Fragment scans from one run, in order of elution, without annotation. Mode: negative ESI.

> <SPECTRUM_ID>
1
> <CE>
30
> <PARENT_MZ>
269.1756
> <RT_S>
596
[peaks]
(72.9932 77)
(269.1762 100)

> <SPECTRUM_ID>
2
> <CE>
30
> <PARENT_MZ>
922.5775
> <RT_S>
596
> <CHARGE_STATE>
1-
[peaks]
(141.0170 100)
(224.0858 12)
(226.1580 13)
(418.6794 15)

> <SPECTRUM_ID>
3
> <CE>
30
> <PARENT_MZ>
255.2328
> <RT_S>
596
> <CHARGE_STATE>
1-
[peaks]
(255.1232 1)
(255.1606 1)
(255.1970 13)
(255.2325 100)
(255.2601 2)
(255.2863 1)
(255.3033 1)

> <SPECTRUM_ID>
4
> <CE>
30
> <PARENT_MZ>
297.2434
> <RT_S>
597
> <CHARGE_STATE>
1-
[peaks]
(59.0139 4)
(297.2435 100)

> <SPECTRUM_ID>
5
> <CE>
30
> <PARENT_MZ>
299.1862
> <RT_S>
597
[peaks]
(59.0137 84)
(71.9253 35)
(79.9379 27)
(87.0087 62)
(113.0608 36)
(116.0128 33)
(299.1889 100)

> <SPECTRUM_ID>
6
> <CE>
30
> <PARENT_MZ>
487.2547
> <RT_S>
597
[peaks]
(59.0139 100)
(87.0091 48)
(119.1519 43)
(166.1716 45)
(167.8956 46)
(229.8332 38)

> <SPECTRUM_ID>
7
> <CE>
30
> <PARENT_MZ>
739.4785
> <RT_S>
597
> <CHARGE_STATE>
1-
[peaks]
(265.2184 100)
(267.2325 52)
(277.2186 53)
(279.2352 62)
(288.2946 66)
(297.8038 40)
(585.6177 42)

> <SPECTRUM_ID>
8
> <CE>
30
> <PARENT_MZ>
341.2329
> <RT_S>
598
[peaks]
(59.0140 41)
(87.0091 33)
(97.0656 22)
(164.9243 19)
(202.9979 23)
(252.0089 23)
(341.2311 100)

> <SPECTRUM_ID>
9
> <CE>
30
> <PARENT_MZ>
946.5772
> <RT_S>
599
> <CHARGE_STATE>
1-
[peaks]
(141.0163 100)
(177.1651 18)
(370.9406 17)
(902.7001 17)
(937.5643 16)

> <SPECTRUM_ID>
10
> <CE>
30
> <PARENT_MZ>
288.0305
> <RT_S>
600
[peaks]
(59.0139 100)
(185.9635 5)
(203.9735 10)
(227.9729 16)
(228.9823 4)

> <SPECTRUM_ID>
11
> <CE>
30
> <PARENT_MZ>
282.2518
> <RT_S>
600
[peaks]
(142.4931 6)
(282.2516 100)

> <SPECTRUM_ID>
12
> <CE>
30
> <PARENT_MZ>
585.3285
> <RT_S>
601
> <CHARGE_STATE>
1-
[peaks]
(159.0847 100)
(160.0869 3)

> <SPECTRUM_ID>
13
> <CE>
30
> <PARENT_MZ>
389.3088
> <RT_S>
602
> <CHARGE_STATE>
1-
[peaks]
(59.0138 100)
(87.0085 7)
(89.5417 6)
(95.3308 6)
(96.4970 6)
(230.3891 6)

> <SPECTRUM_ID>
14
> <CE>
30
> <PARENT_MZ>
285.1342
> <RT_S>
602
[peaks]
(59.0140 100)
(285.1355 71)

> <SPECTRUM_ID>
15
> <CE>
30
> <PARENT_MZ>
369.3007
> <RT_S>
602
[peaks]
(59.0139 100)
(63.0499 44)
(76.9080 40)
(133.8578 44)
(308.7562 44)
(351.2941 56)

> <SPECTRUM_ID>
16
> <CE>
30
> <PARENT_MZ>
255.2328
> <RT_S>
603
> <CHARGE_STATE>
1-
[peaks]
(87.0087 1)
(255.2324 100)

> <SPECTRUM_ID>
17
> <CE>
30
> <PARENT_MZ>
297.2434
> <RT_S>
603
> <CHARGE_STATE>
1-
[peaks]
(95.9984 5)
(297.2431 100)

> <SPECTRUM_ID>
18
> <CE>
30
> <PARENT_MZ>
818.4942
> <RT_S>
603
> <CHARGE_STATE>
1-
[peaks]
(196.0396 5)
(203.1799 5)
(255.2327 47)
(256.2383 4)
(257.2278 19)
(301.2175 100)
(302.2214 5)
(348.8599 5)
(452.2776 13)
(736.4927 20)
(764.9450 5)

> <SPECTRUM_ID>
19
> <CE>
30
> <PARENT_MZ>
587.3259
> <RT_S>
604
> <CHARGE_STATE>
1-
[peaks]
(159.0846 100)
(160.0866 42)
(161.0804 29)
(162.0835 6)

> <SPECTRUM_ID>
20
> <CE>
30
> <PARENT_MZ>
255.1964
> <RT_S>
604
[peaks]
(63.9817 5)
(255.1970 100)

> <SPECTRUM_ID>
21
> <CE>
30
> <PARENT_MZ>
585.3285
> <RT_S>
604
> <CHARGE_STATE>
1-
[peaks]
(159.0847 100)
(160.0869 25)
(161.0803 17)

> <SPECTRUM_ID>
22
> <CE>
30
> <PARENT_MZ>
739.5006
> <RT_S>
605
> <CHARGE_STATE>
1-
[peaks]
(255.2322 92)
(256.2374 77)
(257.2381 52)
(258.2349 38)
(259.2367 20)
(277.2172 100)
(288.2919 22)
(301.2174 62)
(302.2212 93)
(303.2233 99)
(304.2272 30)
(454.2847 20)
(678.5134 21)
(739.4913 39)

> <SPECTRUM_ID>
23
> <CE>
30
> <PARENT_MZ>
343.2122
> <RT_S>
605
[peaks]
(59.0139 100)

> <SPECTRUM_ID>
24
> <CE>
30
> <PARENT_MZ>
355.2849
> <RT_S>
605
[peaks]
(355.1736 44)
(355.2861 100)

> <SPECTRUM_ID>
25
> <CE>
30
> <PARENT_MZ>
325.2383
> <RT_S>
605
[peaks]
(281.2109 43)
(325.2387 100)

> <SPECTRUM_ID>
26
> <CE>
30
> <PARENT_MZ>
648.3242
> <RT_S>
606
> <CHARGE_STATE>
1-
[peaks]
(86.2089 87)
(89.5068 100)
(97.4258 81)
(189.4944 83)
(257.1449 92)

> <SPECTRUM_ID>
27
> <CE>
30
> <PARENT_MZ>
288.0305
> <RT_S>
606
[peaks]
(59.0138 100)
(185.9626 5)
(203.9727 13)
(227.9734 17)
(228.9815 5)
(258.2069 3)

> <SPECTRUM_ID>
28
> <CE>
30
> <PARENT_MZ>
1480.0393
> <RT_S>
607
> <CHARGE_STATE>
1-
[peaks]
(255.2334 42)
(257.2297 18)
(301.2179 100)
(448.7015 13)
(511.1072 14)
(736.4955 46)

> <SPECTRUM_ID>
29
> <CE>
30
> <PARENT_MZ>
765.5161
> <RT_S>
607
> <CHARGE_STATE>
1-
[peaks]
(168.0429 5)
(277.2173 100)
(278.2228 6)
(279.2330 22)
(281.2486 43)
(282.2520 5)
(506.3193 4)

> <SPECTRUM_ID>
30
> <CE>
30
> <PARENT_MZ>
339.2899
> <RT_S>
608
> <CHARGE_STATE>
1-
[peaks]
(90.9755 9)
(339.2856 100)

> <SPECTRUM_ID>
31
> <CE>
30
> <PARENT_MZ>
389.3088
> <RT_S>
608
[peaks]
(59.0138 100)
(77.8988 7)
(86.3836 6)
(111.5774 6)
(160.3315 6)

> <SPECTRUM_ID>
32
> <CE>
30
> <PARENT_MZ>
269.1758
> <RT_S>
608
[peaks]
(138.9544 54)
(269.1769 100)

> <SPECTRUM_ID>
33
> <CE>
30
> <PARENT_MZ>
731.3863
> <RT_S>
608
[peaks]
(87.0089 51)
(127.0406 32)
(145.0500 100)
(279.2354 22)

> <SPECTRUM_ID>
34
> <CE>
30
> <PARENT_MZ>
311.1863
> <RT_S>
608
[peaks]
(223.2067 100)

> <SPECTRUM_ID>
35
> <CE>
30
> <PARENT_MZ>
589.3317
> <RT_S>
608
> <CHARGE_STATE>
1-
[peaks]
(159.0847 100)
(160.0868 53)
(161.0804 58)
(162.0862 11)

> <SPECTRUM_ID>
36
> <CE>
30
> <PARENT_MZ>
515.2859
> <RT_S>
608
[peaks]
(59.0139 100)
(110.8557 32)
(226.0342 32)
(385.2317 32)
(403.1917 31)

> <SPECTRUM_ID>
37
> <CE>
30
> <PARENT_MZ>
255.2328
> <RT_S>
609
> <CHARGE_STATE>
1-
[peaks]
(87.0084 1)
(255.2325 100)

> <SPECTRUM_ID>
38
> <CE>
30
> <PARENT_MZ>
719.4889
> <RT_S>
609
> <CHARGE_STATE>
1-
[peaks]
(83.3745 77)
(196.0583 80)
(263.4587 100)
(681.0823 79)

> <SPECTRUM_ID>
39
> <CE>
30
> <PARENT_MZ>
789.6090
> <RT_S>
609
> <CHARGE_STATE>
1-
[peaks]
(91.4863 34)
(97.7775 29)
(163.5836 35)
(281.2502 100)
(301.2182 75)
(553.0486 31)

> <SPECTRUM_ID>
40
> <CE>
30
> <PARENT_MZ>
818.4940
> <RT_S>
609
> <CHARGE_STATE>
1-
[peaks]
(255.2335 76)
(301.2186 100)
(471.3777 42)
(500.6547 43)
(620.9017 38)

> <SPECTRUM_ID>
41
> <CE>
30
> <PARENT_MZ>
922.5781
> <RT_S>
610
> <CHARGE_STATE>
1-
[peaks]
(127.0167 15)
(141.0169 100)
(176.1206 13)
(240.2600 12)
(427.3875 15)

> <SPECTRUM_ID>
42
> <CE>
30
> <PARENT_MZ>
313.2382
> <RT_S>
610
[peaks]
(59.0139 100)
(87.0086 37)
(198.9130 18)
(313.2407 68)

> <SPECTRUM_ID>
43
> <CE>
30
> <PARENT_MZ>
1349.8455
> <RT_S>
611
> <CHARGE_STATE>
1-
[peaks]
(231.0598 22)
(257.2270 26)
(281.2487 68)
(301.2177 100)
(762.5038 34)
(1221.9946 28)
(1278.1627 30)

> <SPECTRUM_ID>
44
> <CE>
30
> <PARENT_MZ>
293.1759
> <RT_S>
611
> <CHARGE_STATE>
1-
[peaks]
(61.0200 34)
(73.0723 32)
(190.8473 31)
(193.1608 100)
(211.2529 28)
(236.1058 43)
(242.1157 33)
(242.1488 28)
(249.1857 71)
(293.1789 60)

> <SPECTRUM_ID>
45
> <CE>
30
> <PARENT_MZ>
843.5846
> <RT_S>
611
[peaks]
(92.0620 14)
(277.2159 78)
(278.2202 96)
(279.2247 41)
(281.2487 98)
(282.2549 47)
(283.2544 30)
(301.2166 100)
(381.4314 15)
(762.5055 41)
(769.5515 32)
(792.2825 17)

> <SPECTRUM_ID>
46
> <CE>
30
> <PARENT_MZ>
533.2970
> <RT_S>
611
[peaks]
(59.0138 100)
(81.0590 43)
(91.9723 52)
(223.2646 51)

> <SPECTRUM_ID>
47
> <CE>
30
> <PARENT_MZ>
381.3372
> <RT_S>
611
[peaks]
(379.8116 20)
(381.3380 100)

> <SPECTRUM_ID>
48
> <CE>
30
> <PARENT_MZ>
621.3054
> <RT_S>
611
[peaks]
(83.1993 100)
(199.5142 80)
(241.7745 87)

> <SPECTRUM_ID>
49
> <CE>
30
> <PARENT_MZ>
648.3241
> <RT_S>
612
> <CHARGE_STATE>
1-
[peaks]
(68.8977 80)
(74.8968 86)
(79.0634 80)
(87.0956 80)
(103.1166 89)
(138.8479 100)
(174.8857 85)
(361.0968 84)
(393.3823 90)
(397.1993 83)
(460.0359 82)
(484.2514 76)
(498.3962 82)
(548.8685 82)

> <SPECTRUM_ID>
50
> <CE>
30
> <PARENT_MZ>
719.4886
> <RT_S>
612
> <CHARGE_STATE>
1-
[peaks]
(76.9673 100)
(136.6277 82)
(256.7203 89)

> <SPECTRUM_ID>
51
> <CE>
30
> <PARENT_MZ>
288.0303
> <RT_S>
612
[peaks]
(59.0138 100)
(185.9637 3)
(203.9728 12)
(227.9732 13)
(228.9806 5)

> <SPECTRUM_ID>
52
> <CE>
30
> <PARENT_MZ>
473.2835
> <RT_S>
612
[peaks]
(59.0139 21)
(87.0094 6)
(465.7351 6)
(473.2816 100)

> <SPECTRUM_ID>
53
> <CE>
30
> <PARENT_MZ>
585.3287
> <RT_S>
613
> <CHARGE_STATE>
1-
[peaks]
(159.0845 100)
(160.0865 24)
(161.0802 17)

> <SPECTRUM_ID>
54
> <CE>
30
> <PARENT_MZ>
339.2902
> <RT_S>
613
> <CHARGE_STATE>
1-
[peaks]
(148.0905 8)
(334.9120 7)
(339.2877 100)

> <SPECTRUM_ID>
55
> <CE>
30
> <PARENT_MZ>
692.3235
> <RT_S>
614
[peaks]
(100.0167 100)
(123.8067 97)
(167.5594 81)
(190.3170 85)
(206.1105 83)
(557.6819 89)

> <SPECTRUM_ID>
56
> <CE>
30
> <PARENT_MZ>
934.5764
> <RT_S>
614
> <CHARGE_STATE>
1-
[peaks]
(141.0170 100)
(157.8007 6)
(167.7541 6)

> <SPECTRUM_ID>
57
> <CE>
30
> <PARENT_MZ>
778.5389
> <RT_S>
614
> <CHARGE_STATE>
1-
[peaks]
(168.0432 10)
(224.0704 10)
(257.2276 20)
(267.2337 16)
(269.2486 46)
(270.2526 26)
(275.2018 13)
(283.2639 28)
(301.2176 100)
(302.2203 47)
(303.2337 25)
(304.2344 17)
(421.0999 7)
(495.3318 8)

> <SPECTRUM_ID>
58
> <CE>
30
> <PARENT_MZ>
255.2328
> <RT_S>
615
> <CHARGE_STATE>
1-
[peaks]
(87.0084 1)
(255.2324 100)

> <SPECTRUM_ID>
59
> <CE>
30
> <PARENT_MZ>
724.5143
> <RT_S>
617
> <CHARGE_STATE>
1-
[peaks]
(84.9945 7)
(113.0800 7)
(241.2172 37)
(249.1854 14)
(264.2331 8)
(267.2359 11)
(269.2492 15)
(275.2012 42)
(277.2192 9)
(288.2925 100)
(309.2533 8)
(422.7736 8)
(652.8221 9)
(724.5110 40)

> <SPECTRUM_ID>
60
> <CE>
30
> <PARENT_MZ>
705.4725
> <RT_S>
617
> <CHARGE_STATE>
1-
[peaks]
(124.1006 93)
(185.8967 100)
(270.2386 92)
(587.1847 90)
(681.6182 93)

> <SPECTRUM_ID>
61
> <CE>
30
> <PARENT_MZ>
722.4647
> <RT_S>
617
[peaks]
(127.5545 90)
(385.9063 77)
(542.3073 79)
(644.0953 100)

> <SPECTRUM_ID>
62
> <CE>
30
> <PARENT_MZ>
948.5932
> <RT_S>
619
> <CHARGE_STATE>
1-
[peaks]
(124.8980 9)
(141.0168 100)

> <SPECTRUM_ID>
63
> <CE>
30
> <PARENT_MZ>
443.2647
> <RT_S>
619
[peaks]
(59.0139 100)
(71.9034 29)
(106.8650 30)
(113.0611 42)
(225.1658 36)
(359.1517 47)

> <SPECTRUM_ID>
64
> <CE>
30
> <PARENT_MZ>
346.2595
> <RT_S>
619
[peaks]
(59.0138 100)
(278.1976 14)

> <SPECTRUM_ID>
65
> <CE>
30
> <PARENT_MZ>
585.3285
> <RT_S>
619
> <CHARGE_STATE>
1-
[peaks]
(159.0847 100)

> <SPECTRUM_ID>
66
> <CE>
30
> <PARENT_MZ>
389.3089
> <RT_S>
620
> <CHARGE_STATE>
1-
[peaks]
(59.0138 100)
(88.0933 5)
(90.6646 5)
(97.0662 7)
(101.6478 5)
(169.6461 4)
(185.6754 5)

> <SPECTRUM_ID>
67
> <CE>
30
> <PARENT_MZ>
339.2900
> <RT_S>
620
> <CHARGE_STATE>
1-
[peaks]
(50.9868 6)
(125.8872 8)
(168.1206 6)
(339.2863 100)

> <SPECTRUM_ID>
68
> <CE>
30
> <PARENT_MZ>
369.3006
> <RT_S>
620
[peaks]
(59.0139 100)
(64.0103 40)
(81.9561 49)
(105.9402 42)
(148.8701 45)

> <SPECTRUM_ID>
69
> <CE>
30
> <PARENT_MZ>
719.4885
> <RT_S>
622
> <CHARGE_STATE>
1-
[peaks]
(87.0088 94)
(97.0661 78)
(100.9335 52)
(112.9875 47)
(119.0350 67)
(133.0515 83)
(166.8224 52)
(285.1850 58)
(301.2195 100)
(361.1341 65)
(631.7654 57)

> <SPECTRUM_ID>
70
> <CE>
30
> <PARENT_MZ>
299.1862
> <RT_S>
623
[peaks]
(59.0140 100)
(87.0090 41)
(97.0666 33)
(113.0612 51)
(125.9295 36)
(130.9824 30)
(213.1497 32)
(299.1895 81)

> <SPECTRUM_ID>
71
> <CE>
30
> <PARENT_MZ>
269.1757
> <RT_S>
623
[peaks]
(72.9934 67)
(269.1774 100)

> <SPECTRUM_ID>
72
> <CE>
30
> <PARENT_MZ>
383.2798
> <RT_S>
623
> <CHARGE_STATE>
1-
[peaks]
(113.1488 69)
(139.0956 67)
(192.0439 80)
(235.8165 62)
(306.7032 60)
(365.2679 68)
(383.2769 100)

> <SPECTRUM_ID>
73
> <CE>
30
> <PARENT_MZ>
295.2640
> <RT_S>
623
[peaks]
(213.1510 16)
(263.1529 15)
(295.2654 100)

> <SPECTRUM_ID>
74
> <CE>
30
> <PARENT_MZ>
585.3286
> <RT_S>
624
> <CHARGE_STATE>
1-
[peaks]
(159.0845 100)
(160.0865 24)
(161.0801 16)

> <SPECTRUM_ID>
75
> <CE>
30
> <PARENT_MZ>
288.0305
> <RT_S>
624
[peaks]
(59.0138 100)
(185.9629 3)
(203.9733 13)
(227.9729 12)
(228.9812 5)

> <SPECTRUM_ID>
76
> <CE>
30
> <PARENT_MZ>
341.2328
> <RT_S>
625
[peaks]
(58.9467 46)
(59.0138 55)
(153.9369 49)
(192.7956 42)
(223.8049 43)
(239.0439 48)
(280.7607 41)
(326.8328 44)
(341.2308 100)

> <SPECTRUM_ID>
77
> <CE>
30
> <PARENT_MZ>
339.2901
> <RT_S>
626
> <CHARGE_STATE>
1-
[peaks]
(59.0865 6)
(80.0702 6)
(339.2854 100)

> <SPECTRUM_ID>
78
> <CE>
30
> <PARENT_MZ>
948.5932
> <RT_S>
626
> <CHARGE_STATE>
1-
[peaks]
(141.0169 100)
(303.2353 7)

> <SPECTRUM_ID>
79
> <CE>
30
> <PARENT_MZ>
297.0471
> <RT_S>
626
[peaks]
(296.2686 4)
(297.0476 9)
(297.1752 4)
(297.2028 7)
(297.2434 100)
(297.2807 13)

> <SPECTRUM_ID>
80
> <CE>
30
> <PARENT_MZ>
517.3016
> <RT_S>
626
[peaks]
(58.6968 36)
(59.0139 100)
(87.0089 31)
(97.0658 55)
(129.4487 35)
(232.6406 34)
(300.4632 35)

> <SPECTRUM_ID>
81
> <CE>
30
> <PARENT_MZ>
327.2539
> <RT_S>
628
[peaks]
(59.0139 50)
(84.0479 20)
(309.2444 34)
(327.2565 100)

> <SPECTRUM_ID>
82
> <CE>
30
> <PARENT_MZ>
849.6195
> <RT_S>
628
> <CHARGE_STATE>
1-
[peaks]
(99.0086 100)

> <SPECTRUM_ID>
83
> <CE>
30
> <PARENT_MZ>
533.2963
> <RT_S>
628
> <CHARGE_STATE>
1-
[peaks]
(57.0346 42)
(97.0656 100)
(98.8728 46)
(113.0607 55)
(152.9800 47)
(289.2039 46)
(465.0331 49)
(475.5605 43)

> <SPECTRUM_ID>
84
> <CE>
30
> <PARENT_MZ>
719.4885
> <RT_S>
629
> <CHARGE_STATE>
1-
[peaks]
(117.4680 89)
(361.1917 100)
(535.5357 80)

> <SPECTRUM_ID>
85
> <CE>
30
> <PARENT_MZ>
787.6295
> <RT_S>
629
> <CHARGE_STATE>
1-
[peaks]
(223.1397 10)
(250.9975 9)
(267.2326 100)
(268.2367 62)
(279.2335 15)
(280.2370 10)
(281.2480 50)
(282.2530 38)
(301.2190 17)
(307.2629 14)
(769.0761 9)

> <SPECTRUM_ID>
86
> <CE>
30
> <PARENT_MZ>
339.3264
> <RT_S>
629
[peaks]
(156.0043 1)
(285.2629 1)
(325.8570 1)
(339.3293 100)

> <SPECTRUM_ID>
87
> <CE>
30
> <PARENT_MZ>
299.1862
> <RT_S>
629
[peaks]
(59.0140 100)
(63.9269 36)
(87.0087 77)
(270.8117 34)
(299.1888 100)

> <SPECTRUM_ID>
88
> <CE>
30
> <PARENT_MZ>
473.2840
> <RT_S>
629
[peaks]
(59.0137 35)
(78.0259 7)
(87.0090 13)
(143.0719 8)
(473.2842 100)

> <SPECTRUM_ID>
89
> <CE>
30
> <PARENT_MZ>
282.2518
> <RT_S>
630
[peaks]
(81.0342 8)
(99.0451 7)
(100.9004 6)
(282.2517 100)

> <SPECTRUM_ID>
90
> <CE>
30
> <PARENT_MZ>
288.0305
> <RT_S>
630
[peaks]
(59.0138 100)
(185.9628 5)
(203.9739 12)
(227.9731 14)
(228.9809 3)

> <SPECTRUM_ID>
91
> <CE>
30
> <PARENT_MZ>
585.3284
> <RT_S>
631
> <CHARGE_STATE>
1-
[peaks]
(159.0844 100)
(163.8066 13)
(548.8918 15)
(552.0505 15)

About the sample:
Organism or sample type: Caenorhabditis elegans
Mass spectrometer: Thermo Orbitrap ID-X Tribrid
Time: day 1 adult
Material: whole worms (day 1 adults)
Genotype: wild type
Medium: NGM plates with OP50, 51 mM NaCl
Method: negative mode lipidomics, C18
This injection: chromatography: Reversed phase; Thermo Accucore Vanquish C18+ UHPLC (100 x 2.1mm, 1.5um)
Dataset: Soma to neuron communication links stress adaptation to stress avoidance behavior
